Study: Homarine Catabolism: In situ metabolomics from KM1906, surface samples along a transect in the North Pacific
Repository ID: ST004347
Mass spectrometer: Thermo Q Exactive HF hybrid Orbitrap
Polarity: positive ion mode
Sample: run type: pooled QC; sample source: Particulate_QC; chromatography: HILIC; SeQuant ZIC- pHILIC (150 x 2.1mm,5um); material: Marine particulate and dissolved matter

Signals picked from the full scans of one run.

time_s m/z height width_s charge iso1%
5 214.090 2.5e8 3 1 11
5 158.027 2.2e7 3 1 7
5 231.116 2.2e7 3 1 10
5 141.001 8.1e6 3 - -
5 95.050 4.6e6 3 - -
5 212.074 3.0e6 3 1 10
5 228.069 2.5e6 3 - -
5 60.045 2.4e6 3 - -
5 77.039 2.2e6 3 - -
5 230.085 1.6e6 6 - -
5 210.059 1.3e6 4 - -
5 171.149 7.2e5 5 - -
5 105.045 6.9e5 6 - -
5 170.027 6.0e5 4 - -
5 102.092 5.3e5 8 - -
5 219.048 4.8e5 5 - -
5 74.061 4.5e5 5 - -
5 113.108 1.3e8 3 - -
5 111.092 1.1e8 3 - -
5 139.123 8.8e7 3 - -
5 96.081 3.6e7 3 - -
5 123.041 2.8e7 4 1 4
5 132.102 2.4e7 3 - -
5 88.076 2.2e7 3 1 4
5 114.092 1.6e7 3 - -
5 116.107 1.5e7 3 - -
5 100.113 8.6e6 3 - -
5 130.086 7.8e6 3 - -
5 70.066 6.0e6 3 - -
5 82.538 4.5e6 3 - -
5 181.031 3.8e6 3 1 21
5 140.004 2.7e6 3 - -
5 85.077 2.2e6 4 - -
5 224.037 1.9e6 5 - -
5 86.061 1.8e6 4 - -
5 94.066 1.5e6 4 - -
5 83.015 1.3e6 3 - -
5 155.982 1.1e6 3 - -
5 142.123 1.1e6 3 - -
5 80.050 9.7e5 5 - -
5 101.026 9.6e5 3 - -
5 144.138 6.9e5 3 - -
5 95.044 6.6e5 4 - -
5 118.035 6.2e5 3 - -
5 112.051 5.5e5 4 - -
5 122.007 5.5e5 4 - -
5 199.042 5.5e5 3 - -
5 94.546 4.0e5 4 - -
5 90.526 3.7e5 3 - -
5 84.081 3.7e5 5 - -
5 99.092 3.3e5 5 - -
7 74.097 7.5e7 6 1 4
7 72.081 3.1e7 4 1 4
7 87.092 5.9e6 5 - -
7 164.067 5.2e6 4 1 14
7 141.051 4.3e6 4 1 12
7 131.118 3.6e6 4 - -
7 124.041 3.4e6 4 - -
7 227.348 2.5e5 6 - -
7 93.022 3.9e5 13 - -
8 89.108 6.4e5 19 - -
8 383.400 3.7e5 8 - -
9 324.077 2.5e6 6 1 6
9 397.166 1.5e6 5 - -
9 369.135 6.4e5 5 - -
9 438.193 5.5e5 4 - -
9 365.104 3.6e5 7 - -
9 423.157 2.9e5 5 - -
9 410.161 2.6e5 7 - -
10 367.094 5.6e5 129 - -
10 363.088 4.3e5 9 - -
10 520.356 2.8e5 17 1 38
12 194.085 4.9e5 80 - -
14 87.092 1.4e6 25 - -
14 309.041 8.4e5 82 - -
15 339.264 4.3e5 87 1 21
24 296.046 1.2e7 87 1 4
24 269.035 1.3e6 88 - -
28 341.104 1.6e6 87 1 7
37 98.097 2.5e5 7 - -
65 265.004 6.0e5 86 - -
65 87.092 6.0e5 48 - -
76 94.046 3.9e5 29 - -
89 273.185 3.8e5 8 1 19
91 321.243 2.7e5 10 1 20
91 384.311 2.5e5 10 1 24
91 352.248 3.6e5 9 1 24
91 380.280 3.3e5 10 1 22
91 339.253 3.2e5 10 1 19
91 354.264 2.5e5 9 - -
92 358.259 4.9e5 8 1 21
94 293.211 3.3e5 10 1 19
94 356.280 2.7e5 9 1 21
97 149.023 6.7e5 570 1 7
97 259.148 3.4e5 12 1 13
98 311.222 1.0e6 9 1 20
100 330.228 2.7e5 9 1 18
100 370.259 2.6e5 13 1 22
102 94.046 3.5e5 5 - -
103 279.170 4.0e5 9 1 24
104 163.133 3.1e6 8 1 9
104 245.186 1.0e6 9 1 13
104 180.159 5.2e5 7 1 12
104 107.071 4.4e5 6 - -
108 476.307 9.2e5 10 1 23
108 226.180 7.4e5 9 1 15
108 244.191 6.0e5 9 - -
108 520.333 4.5e5 11 1 26
108 289.249 3.5e5 9 1 17
108 198.185 1.3e6 13 1 14
108 196.170 3.7e5 11 1 17
108 263.143 3.4e5 10 1 15
109 94.046 3.7e5 13 - -
110 265.155 3.0e5 9 - -
111 432.281 1.5e6 10 1 20
111 184.170 4.0e5 25 1 14
112 388.254 1.9e6 9 1 20
112 231.170 1.1e6 10 1 12
112 87.092 4.4e5 42 - -
112 135.102 3.8e5 8 - -
115 344.228 2.1e6 9 1 19
115 327.201 2.9e5 9 - -
119 300.202 1.2e6 8 1 14
119 283.175 6.2e5 8 1 15
123 239.149 1.6e6 8 1 10
123 217.155 3.0e5 10 1 16
123 256.176 6.3e5 8 1 12
129 114.092 2.3e6 9 1 6
130 195.123 3.6e6 7 1 9
130 212.149 5.4e5 7 1 7
132 295.165 3.4e5 11 1 16
134 229.155 3.5e5 12 1 12
135 202.180 1.4e6 8 1 12
135 239.139 7.8e5 8 1 15
135 237.123 6.4e5 7 1 12
135 284.197 5.6e5 8 1 17
135 178.086 3.5e5 5 - -
136 227.175 7.3e5 6 1 15
136 183.102 2.6e5 12 - -
137 151.097 3.3e6 5 1 6
137 203.139 2.7e6 7 1 8
137 182.118 1.3e6 14 1 11
137 168.123 1.2e6 5 - -
137 233.150 1.1e6 5 1 9
137 132.102 5.2e5 84 - -
137 284.149 5.0e5 4 - -
137 281.150 4.4e5 4 - -
137 329.134 3.2e5 4 - -
137 267.134 3.2e5 4 - -
137 304.187 3.1e5 4 - -
137 89.060 3.1e5 5 - -
137 345.213 2.5e5 6 - -
138 124.087 2.1e6 5 1 6
138 247.167 1.7e6 5 1 14
138 100.076 7.5e5 22 1 6
138 170.118 6.6e5 5 - -
138 189.123 6.0e5 5 1 10
138 233.186 4.8e5 5 - -
138 314.185 4.6e5 5 - -
138 260.161 3.7e5 6 - -
138 359.243 3.4e5 4 - -
138 221.095 2.8e5 5 - -
138 142.123 2.7e5 5 - -
138 94.046 5.7e5 86 - -
138 188.128 4.9e5 5 - -
138 200.128 3.2e5 20 1 10
140 141.051 2.9e5 31 1 13
141 125.071 4.5e5 14 - -
142 62.061 3.0e5 216 - -
143 104.071 1.4e6 320 - -
144 118.087 7.3e5 351 1 6
144 298.097 3.2e5 21 1 13
146 86.061 2.8e5 12 - -
149 144.982 6.6e5 41 1 6
149 353.936 3.2e5 156 1 7
150 79.022 3.6e5 10 - -
158 260.113 2.3e6 32 1 13
159 123.056 4.7e5 19 - -
162 70.066 2.6e5 40 - -
173 87.092 3.0e5 6 - -
185 100.076 3.1e5 55 - -
192 116.107 4.1e5 62 - -
192 189.123 3.0e5 37 1 11
197 121.040 3.2e5 31 - -
206 153.074 6.5e5 21 1 8
207 87.092 3.0e5 101 - -
207 171.084 1.3e6 22 1 8
208 116.107 3.9e5 15 - -
210 94.046 4.3e5 6 - -
213 219.134 2.5e5 39 - -
214 136.062 2.2e6 28 1 6
214 124.040 1.8e6 37 1 7
217 252.109 8.4e6 27 1 11
217 132.102 4.4e5 28 - -
219 94.046 4.1e5 39 - -
220 214.065 5.6e5 39 1 10
222 100.076 2.8e5 15 - -
224 150.113 5.0e5 16 1 7
227 260.161 2.7e5 73 - -
228 181.127 2.5e5 11 - -
